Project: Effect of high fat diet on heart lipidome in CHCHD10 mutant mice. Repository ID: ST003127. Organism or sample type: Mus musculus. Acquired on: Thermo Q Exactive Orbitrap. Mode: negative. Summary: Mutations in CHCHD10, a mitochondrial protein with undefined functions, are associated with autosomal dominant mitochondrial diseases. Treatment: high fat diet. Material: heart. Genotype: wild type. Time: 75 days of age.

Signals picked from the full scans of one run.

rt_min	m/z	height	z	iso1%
6.56	546.2817	1.4e6	1	33
6.61	599.3206	2.6e7	1	30
6.61	524.3358	6.4e6	1	28
6.63	667.3084	1.1e6	1	32
6.69	524.3003	1.2e6	1	31
6.77	526.3523	7.7e5	1	29
6.77	548.3021	7.5e5	1	30
6.79	554.3471	9.2e5	1	30
6.91	436.2837	1.4e7	1	24
6.91	511.3044	2.7e6	1	28
6.91	504.2715	1.4e6	1	25
7.01	574.3175	8.7e5	1	31
7.07	462.2998	7.4e6	1	26
7.07	530.2870	8.1e5	1	26
7.17	568.3632	1.6e6	1	30
7.42	704.3372	8.9e5	1	31
7.44	297.2435	2.7e6	1	21
7.46	636.3496	4.4e6	1	32
7.46	1108.7159	8.0e5	1	54
7.46	620.3342	7.9e5	-	-
7.48	568.3620	1.1e8	1	30
7.48	1091.7259	6.5e6	1	60
7.48	508.3407	3.9e6	1	28
7.48	585.3520	2.7e6	1	30
7.48	1159.7133	1.5e6	1	64
7.48	558.3334	1.4e6	1	27
7.50	480.3096	2.7e6	1	24
7.57	621.3354	9.6e5	1	31
7.61	485.0690	2.1e6	1	23
7.61	647.3504	1.9e6	1	37
7.61	557.1087	1.0e6	1	36
7.79	480.3096	9.3e7	1	26
7.79	961.6268	7.6e6	1	56
7.79	983.6088	2.9e6	1	53
7.79	616.2846	1.1e6	1	26
7.79	578.2871	8.0e5	1	29
7.81	548.2971	4.7e6	1	30
7.81	565.2877	2.0e6	1	26
7.93	327.2332	2.3e6	1	25
8.36	602.3491	2.0e6	1	32
8.36	575.3299	7.6e5	-	-
8.40	303.2333	2.3e6	1	22
8.48	532.3025	1.5e6	1	25
8.50	464.3149	1.2e7	1	26
8.76	311.1692	7.3e5	1	18
8.78	279.2334	8.3e5	1	19
9.22	923.5081	8.1e5	1	47
9.31	465.3050	5.1e6	1	30
9.51	923.5081	2.1e6	1	50
9.81	945.4893	8.8e5	1	51
9.83	923.5077	4.1e6	1	50
10.16	630.3809	1.0e6	1	36
10.47	492.3469	8.4e5	1	25
11.47	923.5082	1.4e6	1	49
12.71	881.5209	8.9e5	1	52
13.04	922.5628	1.1e6	1	58
13.53	822.5312	1.0e6	1	51
13.65	898.5617	2.8e6	1	60
13.65	824.5457	8.8e5	1	47
13.73	901.5452	1.7e6	1	51
13.79	881.5197	3.8e6	1	57
13.79	769.5035	8.0e5	1	47
13.93	848.5461	1.8e6	1	53
14.03	771.5191	1.8e6	1	47
14.13	1010.5355	8.1e5	1	54
14.13	806.4987	6.9e5	1	60
14.15	745.5505	1.2e6	1	49
14.19	942.5478	4.4e6	1	55
14.19	891.5505	2.4e6	1	54
14.21	864.5327	1.1e6	1	66
14.23	874.5607	7.2e7	1	55
14.25	944.5540	7.7e5	-	-
14.29	832.5139	1.0e6	-	-
14.38	824.5455	1.0e6	1	49
14.40	857.5191	1.7e7	1	53
14.42	925.5064	1.1e6	1	51
14.46	810.5086	1.6e6	1	53
14.54	883.5346	2.4e7	1	52
14.54	951.5222	1.8e6	1	52
14.58	760.4928	2.5e6	1	46
14.58	848.5455	1.7e6	1	53
14.60	774.5297	1.1e6	1	42
14.80	833.5195	7.7e6	1	46
14.80	836.5475	1.1e6	1	46
14.81	900.5767	1.1e6	1	61
14.87	850.5609	3.6e7	1	52
14.87	918.5481	3.1e6	1	54
14.87	867.5507	1.7e6	1	49
14.87	840.5324	7.8e5	1	47
14.93	808.5138	8.0e5	1	51
14.97	859.5342	9.7e6	1	47
15.03	876.5762	4.6e6	1	51
15.05	800.5454	2.0e6	1	52
15.09	786.5084	4.1e7	1	50
15.09	1574.0219	8.2e5	1	87
15.11	854.4958	3.3e6	1	57
15.11	871.4858	1.2e6	1	40
15.11	769.5033	1.0e6	1	45
15.11	824.5455	9.5e5	1	57
15.11	922.4837	7.4e5	1	56
15.12	790.5022	1.2e6	1	53
15.16	733.5508	1.1e6	1	42
15.26	736.4928	1.2e6	1	42
15.34	894.5482	2.2e6	1	58
15.34	843.5506	1.3e6	1	48
15.38	826.5611	2.8e7	1	55
15.44	760.4925	1.1e6	1	45
15.51	813.4911	1.7e6	1	46
15.53	745.5031	2.2e7	1	46
15.57	718.4823	7.0e5	1	44
15.59	885.5505	1.6e6	1	52
15.61	1195.7326	7.8e5	1	68
15.65	771.5184	2.1e6	1	47
15.65	871.5346	1.8e6	1	52
15.67	812.5237	1.4e6	1	49
15.71	1179.7375	2.2e6	1	69
15.73	830.4969	1.1e6	1	50
15.75	762.5081	1.1e7	1	48
15.75	775.5206	9.2e5	1	68
15.77	753.5420	1.4e7	1	43
15.81	800.5454	1.5e6	1	51
15.81	752.5361	9.2e5	-	-
15.83	773.5339	2.5e6	1	40
15.83	944.5637	8.9e5	1	58
15.83	774.5075	8.5e5	-	-
15.85	788.5222	3.2e6	1	54
15.90	920.5570	7.4e5	-	-
15.96	918.5481	4.0e6	1	57
15.96	868.5538	1.1e6	1	45
15.98	850.4757	2.5e6	1	47
15.98	840.5326	2.3e6	1	56
15.98	212.6426	8.4e5	-	-
15.98	850.4513	7.7e5	-	-
16.00	790.5376	3.7e6	1	53
16.02	850.5607	3.4e8	1	53
16.04	867.5505	2.1e6	-	-
16.09	740.5465	2.3e7	1	39
16.09	850.4925	1.6e6	1	50
16.09	739.5407	1.5e6	-	-
16.09	1546.1082	9.7e5	1	80
16.15	876.5758	2.9e7	1	55
16.21	909.5500	2.1e7	1	56
16.21	738.5083	4.4e6	1	46
16.21	944.5634	9.8e5	1	69
16.27	770.5131	1.3e7	1	50
16.29	788.5231	7.8e5	1	43
16.36	750.5290	4.1e6	1	49
16.36	815.5539	2.4e6	1	46
16.38	764.5557	1.5e6	1	45
16.38	737.5374	7.1e5	1	43
16.40	747.5662	4.3e7	1	45
16.40	687.5399	1.1e6	1	51
16.44	902.5919	1.8e6	1	58
16.44	1537.0952	1.4e6	1	99
16.44	809.5189	7.3e5	1	66
16.46	856.5107	2.8e6	1	56
16.50	834.5292	1.3e8	1	55
16.52	776.5451	4.0e6	1	44
16.52	744.4980	1.2e6	-	-
16.54	782.6382	1.2e7	1	43
16.56	894.5474	3.3e6	1	48
16.59	826.5610	2.4e8	1	50
16.59	766.5386	2.1e6	1	45
16.59	843.5495	1.8e6	1	44
16.59	816.5323	1.8e6	1	44
16.61	848.5430	8.8e5	1	59
16.67	920.5661	9.5e5	1	52
16.69	885.5499	4.2e8	1	52
16.69	852.5760	9.3e7	1	51
16.69	773.5818	3.4e6	1	50
16.69	953.5366	2.3e6	1	56
16.69	821.5361	9.3e5	-	-
16.71	221.3901	1.1e6	-	-
16.75	1544.0684	1.8e6	1	93
16.77	762.5081	1.9e8	1	48
16.77	1570.0836	2.8e6	1	91
16.77	913.5711	2.0e6	-	-
16.78	1526.0218	3.5e6	1	86
16.82	911.5655	1.2e7	1	53
16.82	878.5923	3.5e6	1	58
16.82	830.4968	2.2e6	1	48
16.84	1552.0366	4.0e6	1	92
16.84	746.5136	1.8e6	-	-
16.88	788.5240	1.8e8	1	49
16.88	1578.0577	2.4e6	-	-
16.88	856.5113	2.1e6	1	62
16.88	1580.0646	1.2e6	1	38
16.90	876.5762	1.6e6	1	44
16.90	1520.0697	1.5e6	1	85
16.90	585.3290	9.1e5	1	45
16.92	1546.0849	4.6e6	1	91
16.94	792.5327	1.8e6	1	45
16.96	834.5654	5.6e7	1	52
16.96	1592.1273	1.9e6	1	98
16.98	802.5608	2.2e8	1	47
16.98	1560.1223	4.0e6	1	118
16.99	870.5481	2.4e6	1	55
16.99	742.5387	2.1e6	1	37
16.99	721.5031	1.6e6	1	62
17.01	819.5509	1.4e6	1	52
17.01	1568.0891	8.3e5	1	68
17.03	861.5496	3.9e7	1	53
17.03	810.5293	2.4e7	1	50
17.03	1586.1375	2.0e6	1	102
17.03	1505.0799	1.4e6	1	100
17.07	747.5186	8.5e7	1	45
17.07	860.5812	7.6e6	1	43
17.07	1496.0425	8.7e5	1	88
17.09	828.5764	9.4e7	1	50
17.09	864.5777	3.9e6	1	57
17.09	1531.0941	1.2e6	1	108
17.09	818.5477	7.0e5	-	-
17.11	836.5434	7.3e6	1	55
17.13	814.5397	3.4e6	1	52
17.13	845.5669	1.1e6	1	43
17.13	768.5537	9.1e5	-	-
17.15	896.5639	1.6e6	1	58
17.15	815.5058	9.3e5	1	36
17.17	824.5452	1.6e6	1	48
17.22	797.5345	3.4e6	1	50
17.24	749.5811	3.6e6	1	43
17.26	806.4963	1.3e6	1	45
17.26	904.5696	9.2e5	1	54
17.28	738.5087	5.1e7	1	45
17.28	836.5811	2.8e7	1	52
17.30	818.5347	3.3e6	1	50
17.32	869.5666	7.3e5	-	-
17.34	786.5294	8.7e6	1	49
17.34	862.5967	4.3e6	1	61
17.34	920.5643	1.2e6	1	49
17.34	1504.0385	8.5e5	1	84
17.36	852.5762	5.4e7	1	53
17.38	832.5118	2.1e6	1	56
17.38	1572.1004	1.5e6	1	97
17.40	764.5240	1.1e8	1	48
17.40	1530.0536	1.3e6	1	100
17.42	1548.0967	7.9e5	1	81
17.44	797.6047	1.5e7	1	45
17.44	878.5921	5.5e6	1	55
17.44	911.5659	3.3e6	1	50
17.44	796.5985	9.2e5	-	-
17.44	848.5448	7.0e5	-	-
17.47	790.5375	8.1e6	1	53
17.47	761.5823	2.0e6	1	53
17.49	887.5656	3.9e7	1	54
17.49	810.5658	3.9e7	1	52
17.51	1223.7633	2.0e6	1	73
17.51	878.5530	9.0e5	1	51
17.53	776.5487	7.1e5	1	25
17.57	837.5846	1.2e7	-	-
17.57	840.5763	4.5e6	1	49
17.57	839.5918	7.8e5	-	-
17.59	1207.7686	5.7e6	1	76
17.61	849.5649	9.3e5	-	-
17.61	866.5928	8.5e5	1	49
17.63	714.5084	2.1e7	1	47
17.63	899.5657	1.9e6	1	53
17.65	1462.0284	1.7e6	1	101
17.65	1538.0995	1.1e6	1	108
17.65	1516.0097	8.2e5	1	84
17.67	746.5138	3.8e8	1	48
17.67	1494.0329	1.6e7	1	105
17.67	814.5011	5.1e6	1	56
17.67	809.5085	1.1e6	-	-
17.68	580.4949	1.6e6	1	38
17.72	776.5220	5.7e6	1	48
17.74	740.5248	2.3e7	1	45
17.74	836.5450	1.9e7	1	54
17.74	1488.0431	2.0e6	1	73
17.76	1520.0483	8.7e6	1	99
17.76	1514.0589	8.3e5	1	94
17.78	812.5449	8.8e6	1	45
17.80	772.5289	2.0e8	1	51
17.80	1546.0637	4.0e6	1	103
17.82	840.5164	2.9e6	1	50
17.82	952.5907	1.1e6	1	55
17.84	812.5818	6.0e6	1	52
17.86	838.5967	1.1e7	1	49
17.86	786.5653	8.2e6	1	46
17.86	816.5777	2.7e6	1	51
17.86	1580.1058	1.8e6	1	106
17.88	761.5340	2.1e6	1	39
17.88	848.5825	8.6e5	1	44
17.89	854.5925	2.1e7	1	53
17.89	904.6076	1.3e6	1	58
17.89	864.6122	7.8e5	1	38
17.95	878.5924	4.3e8	1	55
17.95	913.5816	4.5e6	1	59
17.95	799.5488	1.1e6	1	47
17.95	219.6506	1.1e6	-	-
17.97	818.5699	3.0e6	1	58
17.99	764.5240	2.6e7	1	49
17.99	946.5796	4.3e6	1	61
17.99	868.5643	2.7e6	1	58
17.99	895.5814	2.4e6	1	55
17.99	1598.1152	9.5e5	1	110
18.01	887.5651	4.7e6	1	60
18.01	798.5443	1.2e6	-	-
18.05	922.5812	1.7e6	1	56
18.05	1543.1453	1.1e6	1	90
18.07	709.5522	2.1e7	1	45
18.07	708.5459	1.4e6	-	-
18.09	790.5394	3.4e7	1	51
18.11	858.5274	7.2e5	1	53
18.12	836.5812	7.0e6	1	53
18.12	788.5813	2.4e6	1	57
18.12	767.5413	1.7e6	1	25
18.12	1556.1061	1.3e6	1	98
18.14	752.5231	3.2e6	-	-
18.14	790.5027	1.5e6	1	46
18.14	814.5967	1.2e6	1	46
18.16	1446.0334	8.7e5	1	81
18.18	722.5136	7.8e7	1	44
18.20	753.5268	1.6e6	1	22
18.20	1456.0751	1.6e6	1	73
18.20	846.5474	1.5e6	1	50
18.20	1472.0481	1.2e6	1	101
18.22	778.5609	8.6e7	1	46
18.22	838.5599	1.0e7	1	52
18.22	1482.0898	3.2e6	1	87
18.22	760.5289	2.0e6	-	-
18.22	816.5169	1.2e6	1	54
18.22	1512.1218	1.1e6	1	80
18.22	1498.0647	9.3e5	1	87
18.24	748.5289	9.0e7	1	48
18.24	1508.1058	2.9e6	1	95
18.24	718.5385	8.5e5	1	60
18.26	1538.1357	2.5e6	1	108
18.26	795.5505	1.4e6	1	56
18.28	592.5288	4.2e6	1	36
18.28	872.5621	2.6e6	1	55
18.28	565.5098	2.1e6	1	31
18.28	643.5262	1.7e6	1	37
18.28	1253.0528	1.1e6	1	65
18.30	1564.1525	6.0e6	1	92
18.30	863.5652	2.3e6	1	49
18.30	1279.0685	2.3e6	1	96
18.30	794.5464	1.6e6	-	-
18.30	1535.1842	1.6e6	1	103
18.30	821.5659	1.6e6	1	56
18.32	804.5765	2.5e8	1	49
18.32	775.5976	3.5e7	1	49
18.32	774.5447	1.3e7	1	47
18.32	744.5554	2.6e6	1	46
18.32	715.5716	1.1e6	1	34
18.32	1534.1167	7.9e5	-	-
18.33	575.5385	6.6e7	1	37
18.33	574.5323	4.8e6	-	-
18.33	529.5324	2.0e6	1	37
18.33	1558.1210	1.2e6	1	113
18.35	1585.1974	1.3e6	1	114
18.35	1588.1471	8.5e5	1	109
18.39	854.5921	4.4e8	1	53
18.39	922.5798	3.9e6	1	47
18.39	794.5736	3.2e6	1	70
18.39	844.5636	2.4e6	1	52
18.39	871.5815	2.2e6	-	-
18.39	213.6507	1.1e6	-	-
18.45	880.6071	5.5e7	1	56
18.45	1321.0792	1.6e6	1	82
18.45	872.5855	7.6e5	-	-
18.47	766.5402	3.5e6	1	49
18.47	889.5817	2.5e6	1	59
18.51	816.5549	3.4e6	1	54
18.51	1550.1151	2.3e6	1	121
18.51	1547.1534	9.0e5	1	89
18.53	790.5399	8.3e8	1	50
18.53	1582.0849	3.7e7	1	103
18.53	698.5133	8.0e6	1	44
18.53	760.5294	6.8e6	1	63
18.53	801.6126	6.6e6	1	49
18.53	858.5265	5.9e6	1	44
18.53	751.5481	2.3e6	1	25
18.53	791.1247	9.0e5	1	56
18.53	1490.0601	8.9e5	1	117
18.53	834.5306	7.8e5	1	63
18.53	1542.0872	6.9e5	1	68
18.54	853.5356	1.0e6	-	-
18.60	788.5461	1.1e7	1	46
18.60	724.5294	5.8e6	1	49
18.60	858.6147	1.1e6	1	20
18.62	1576.1320	1.3e7	1	94
18.62	775.5497	7.3e6	1	53
18.64	770.5703	2.3e6	-	-
18.66	862.5966	7.0e6	1	53
18.68	830.5925	2.8e8	1	50
18.68	838.5967	4.1e6	1	46
18.68	820.5632	2.2e6	1	53
18.70	898.5798	3.8e6	1	52
18.70	847.5819	2.4e6	1	54
18.70	771.5722	1.5e6	1	23
18.72	892.6083	2.4e6	1	56
18.74	906.5869	8.3e5	1	58
18.76	1534.1207	1.3e6	1	100
18.77	748.5292	3.5e7	1	49
18.79	690.5085	1.3e6	1	40
18.79	816.5172	8.3e5	1	47
18.81	774.5445	9.2e6	-	-
18.83	716.5241	1.1e7	1	44
18.85	906.6235	3.7e6	1	62
